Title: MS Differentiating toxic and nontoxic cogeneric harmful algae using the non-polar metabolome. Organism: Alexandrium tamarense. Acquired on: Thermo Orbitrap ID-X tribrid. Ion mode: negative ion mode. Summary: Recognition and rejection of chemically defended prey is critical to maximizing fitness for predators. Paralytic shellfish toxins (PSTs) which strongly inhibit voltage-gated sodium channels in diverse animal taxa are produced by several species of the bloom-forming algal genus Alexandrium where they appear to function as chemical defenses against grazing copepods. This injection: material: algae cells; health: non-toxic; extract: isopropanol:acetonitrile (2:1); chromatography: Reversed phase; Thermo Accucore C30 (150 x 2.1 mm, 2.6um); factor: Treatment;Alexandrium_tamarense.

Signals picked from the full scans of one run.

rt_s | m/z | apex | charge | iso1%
223 | 796.558 | 1.4e7 | 1 | 45
224 | 863.601 | 7.4e5 | 1 | 67
224 | 793.511 | 2.5e6 | 1 | 48
224 | 1013.514 | 1.9e6 | 1 | 66
224 | 158.975 | 8.4e5 | - | -
224 | 864.546 | 7.5e5 | 1 | 45
225 | 1171.664 | 6.3e6 | 1 | 68
225 | 819.574 | 1.5e6 | 1 | 50
225 | 879.596 | 1.3e6 | 1 | 52
225 | 967.508 | 1.3e6 | 1 | 75
225 | 744.491 | 1.1e6 | 1 | 38
226 | 819.527 | 5.4e6 | 1 | 49
226 | 680.511 | 1.8e6 | 1 | 37
227 | 959.595 | 2.3e6 | 1 | 53
227 | 1097.649 | 1.2e6 | 1 | 70
229 | 834.567 | 9.5e5 | - | -
231 | 844.595 | 1.6e8 | 1 | 55
231 | 1644.193 | 9.9e6 | 1 | 106
232 | 668.493 | 3.9e6 | 1 | 37
233 | 879.595 | 1.9e6 | 1 | 63
233 | 719.487 | 9.9e5 | 1 | 37
234 | 745.503 | 3.2e6 | 1 | 43
234 | 744.563 | 1.4e6 | 1 | 49
234 | 1607.172 | 9.9e5 | 1 | 108
234 | 1543.085 | 1.0e6 | 1 | 95
235 | 807.574 | 1.7e7 | 1 | 48
235 | 983.503 | 1.3e6 | 1 | 58
235 | 870.610 | 8.9e5 | 1 | 65
236 | 743.487 | 4.2e7 | 1 | 44
236 | 585.328 | 9.9e5 | 1 | 22
236 | 795.527 | 1.1e6 | 1 | 40
236 | 632.489 | 1.0e6 | 1 | 41
236 | 1615.130 | 7.1e5 | 1 | 111
237 | 1560.028 | 2.8e6 | 1 | 100
237 | 616.461 | 2.7e6 | 1 | 37
238 | 815.532 | 1.0e8 | 1 | 52
238 | 1632.072 | 4.3e6 | 1 | 102
238 | 851.508 | 8.4e5 | 1 | 55
238 | 1009.611 | 3.8e6 | 1 | 61
239 | 642.477 | 2.1e6 | 1 | 47
239 | 967.508 | 1.7e6 | 1 | 68
239 | 883.519 | 9.5e5 | 1 | 56
239 | 1239.972 | 9.2e5 | 1 | 88
240 | 469.438 | 2.4e7 | 1 | 31
240 | 893.877 | 3.8e6 | 1 | 52
240 | 796.559 | 3.8e6 | 1 | 51
240 | 501.396 | 1.3e6 | 1 | 34
241 | 459.409 | 7.0e5 | 1 | 26
241 | 841.547 | 2.6e6 | 1 | 53
242 | 846.610 | 5.1e6 | 1 | 53
243 | 771.527 | 5.4e6 | 1 | 42
243 | 630.477 | 1.6e6 | 1 | 31
243 | 583.414 | 1.1e6 | 1 | 22
243 | 1025.254 | 8.9e5 | 1 | 71
243 | 1080.933 | 1.2e6 | 1 | 67
244 | 821.590 | 3.8e7 | 1 | 52
244 | 656.493 | 2.9e7 | 1 | 43
244 | 935.595 | 6.4e6 | 1 | 51
246 | 793.514 | 2.5e7 | 1 | 44
246 | 741.516 | 1.9e6 | 1 | 39
247 | 955.508 | 4.1e6 | 1 | 73
247 | 682.508 | 1.5e7 | 1 | 44
248 | 158.975 | 1.4e6 | - | -
248 | 971.503 | 1.3e6 | 1 | 73
248 | 1034.525 | 1.5e6 | 1 | 86
249 | 889.549 | 7.8e5 | 1 | 64
250 | 822.537 | 2.1e7 | 1 | 51
250 | 819.530 | 2.2e6 | 1 | 43
251 | 646.505 | 1.1e6 | 1 | 48
251 | 788.524 | 2.7e6 | 1 | 52
253 | 802.605 | 2.3e6 | 1 | 40
253 | 932.647 | 1.0e6 | 1 | 57
253 | 469.438 | 7.7e5 | 1 | 31
253 | 810.574 | 7.4e6 | 1 | 52
253 | 838.569 | 8.7e5 | 1 | 51
254 | 745.503 | 4.2e6 | 1 | 38
254 | 620.489 | 1.0e6 | 1 | 42
257 | 797.542 | 3.7e7 | 1 | 47
257 | 865.530 | 2.7e6 | 1 | 55
257 | 911.520 | 9.2e5 | 1 | 59
257 | 787.514 | 9.1e5 | - | -
257 | 751.496 | 8.4e5 | 1 | 49
258 | 854.564 | 1.6e6 | 1 | 43
259 | 688.492 | 1.3e6 | 1 | 40
260 | 670.508 | 3.3e7 | 1 | 42
260 | 714.508 | 2.2e6 | 1 | 41
260 | 738.496 | 7.2e5 | 1 | 47
263 | 801.512 | 1.5e6 | 1 | 61
264 | 696.524 | 1.7e7 | 1 | 46
264 | 553.494 | 9.4e5 | 1 | 37
264 | 757.505 | 7.2e5 | 1 | 77
265 | 702.492 | 3.7e6 | 1 | 41
265 | 651.465 | 2.7e6 | 1 | 40
265 | 1286.032 | 1.7e6 | 1 | 84
265 | 634.505 | 6.8e7 | 1 | 40
265 | 588.499 | 6.7e6 | 1 | 39
265 | 748.482 | 5.9e6 | 1 | 45
265 | 1224.013 | 1.8e6 | 1 | 76
265 | 985.519 | 1.5e6 | 1 | 78
266 | 844.595 | 2.3e6 | 1 | 55
266 | 765.483 | 1.5e6 | 1 | 42
267 | 847.558 | 6.7e6 | 1 | 57
269 | 873.459 | 7.7e6 | 1 | 47
269 | 1548.076 | 1.8e6 | 1 | 94
269 | 798.538 | 9.6e5 | 1 | 39
269 | 1337.027 | 8.3e5 | 1 | 73
269 | 765.483 | 7.3e5 | 1 | 36
269 | 773.534 | 6.6e7 | 1 | 47
269 | 1363.042 | 1.4e7 | 1 | 84
269 | 747.518 | 3.0e6 | 1 | 44
269 | 841.522 | 8.7e5 | 1 | 59
270 | 624.476 | 2.8e7 | 1 | 38
270 | 651.495 | 3.4e6 | 1 | 35
271 | 748.483 | 4.2e6 | 1 | 40
272 | 158.975 | 1.1e6 | - | -
272 | 702.493 | 2.7e6 | 1 | 45
273 | 872.626 | 1.7e7 | 1 | 58
273 | 772.595 | 5.9e6 | 1 | 47
273 | 747.527 | 1.5e6 | 1 | 53
275 | 841.530 | 1.1e6 | 1 | 43
277 | 773.542 | 2.0e7 | 1 | 45
277 | 1110.644 | 7.4e6 | 1 | 65
277 | 622.505 | 1.3e6 | 1 | 39
277 | 763.514 | 8.8e5 | 1 | 40
279 | 824.553 | 9.0e5 | 1 | 45
282 | 1052.639 | 8.8e6 | 1 | 67
283 | 648.521 | 9.9e7 | 1 | 43
283 | 602.515 | 9.1e6 | 1 | 44
283 | 1252.044 | 4.1e6 | 1 | 86
283 | 716.508 | 4.0e6 | 1 | 44
283 | 762.498 | 6.2e6 | 1 | 50
283 | 951.513 | 8.5e5 | 1 | 79
284 | 665.511 | 1.6e6 | 1 | 42
284 | 638.492 | 8.9e6 | 1 | 41
284 | 601.449 | 1.4e6 | 1 | 41
285 | 1008.613 | 1.2e6 | 1 | 65
285 | 761.534 | 1.8e6 | 1 | 40
287 | 949.940 | 5.0e6 | 1 | 64
287 | 497.470 | 2.5e7 | 1 | 33
287 | 787.549 | 1.1e7 | 1 | 47
287 | 799.558 | 4.7e6 | 1 | 48
287 | 611.446 | 1.6e6 | 1 | 32
287 | 487.441 | 1.3e6 | 1 | 31
289 | 830.592 | 9.0e5 | 1 | 50
289 | 636.521 | 7.3e5 | 1 | 40
290 | 523.486 | 2.6e6 | 1 | 39
291 | 791.652 | 7.0e5 | 1 | 57
297 | 158.975 | 4.6e6 | 1 | 3
297 | 776.545 | 2.5e6 | 1 | 46
297 | 624.520 | 2.2e6 | 1 | 42
297 | 614.492 | 1.1e6 | 1 | 40
297 | 810.276 | 1.0e6 | 1 | 33
298 | 653.480 | 8.0e5 | 1 | 36
299 | 802.560 | 2.3e7 | 1 | 47
299 | 870.548 | 1.1e6 | 1 | 49
300 | 787.550 | 1.4e6 | 1 | 49
301 | 523.486 | 8.2e5 | 1 | 36
308 | 649.454 | 1.4e6 | 1 | 33
308 | 703.599 | 7.4e5 | 1 | 40
311 | 691.563 | 7.2e5 | 1 | 42
312 | 1012.710 | 2.5e6 | 1 | 68
313 | 1227.670 | 8.9e5 | 1 | 68
314 | 717.579 | 1.6e7 | 1 | 49
314 | 584.525 | 1.8e6 | 1 | 33
314 | 581.526 | 1.2e7 | 1 | 38
314 | 679.496 | 4.3e6 | 1 | 39
314 | 678.500 | 1.1e6 | - | -
315 | 950.673 | 8.7e6 | 1 | 61
315 | 775.550 | 1.4e6 | 1 | 52
315 | 1066.655 | 9.9e5 | 1 | 65
315 | 668.547 | 8.0e5 | 1 | 38
315 | 1490.058 | 7.2e5 | 1 | 126
316 | 1544.022 | 1.3e6 | 1 | 114
316 | 158.975 | 9.5e5 | - | -
318 | 1862.061 | 2.0e7 | 1 | 152
318 | 1021.517 | 3.3e6 | 1 | 69
318 | 943.502 | 2.0e6 | 1 | 74
318 | 790.561 | 1.1e6 | 1 | 45
318 | 971.521 | 7.4e5 | - | -
319 | 953.528 | 2.0e8 | 1 | 73
319 | 1067.507 | 3.3e6 | 1 | 81
320 | 1725.109 | 1.7e6 | 1 | 136
321 | 816.576 | 1.7e7 | 1 | 51
322 | 608.526 | 2.4e6 | 1 | 37
323 | 1594.037 | 9.5e5 | 1 | 127
324 | 1878.056 | 3.9e6 | 1 | 147
324 | 1610.032 | 1.2e6 | 1 | 131
325 | 969.523 | 9.0e7 | 1 | 71
325 | 1894.050 | 6.2e6 | 1 | 155
325 | 1037.512 | 2.1e6 | 1 | 81
325 | 1083.502 | 1.9e6 | 1 | 88
325 | 959.496 | 1.8e6 | 1 | 66
327 | 801.574 | 4.0e6 | 1 | 55
327 | 983.539 | 2.3e6 | 1 | 73
327 | 729.512 | 9.2e5 | 1 | 52
328 | 913.534 | 2.1e6 | 1 | 70
328 | 1291.885 | 1.2e6 | 1 | 92
329 | 158.975 | 1.3e6 | - | -
329 | 717.615 | 9.3e5 | 1 | 45
330 | 951.514 | 3.1e6 | 1 | 68
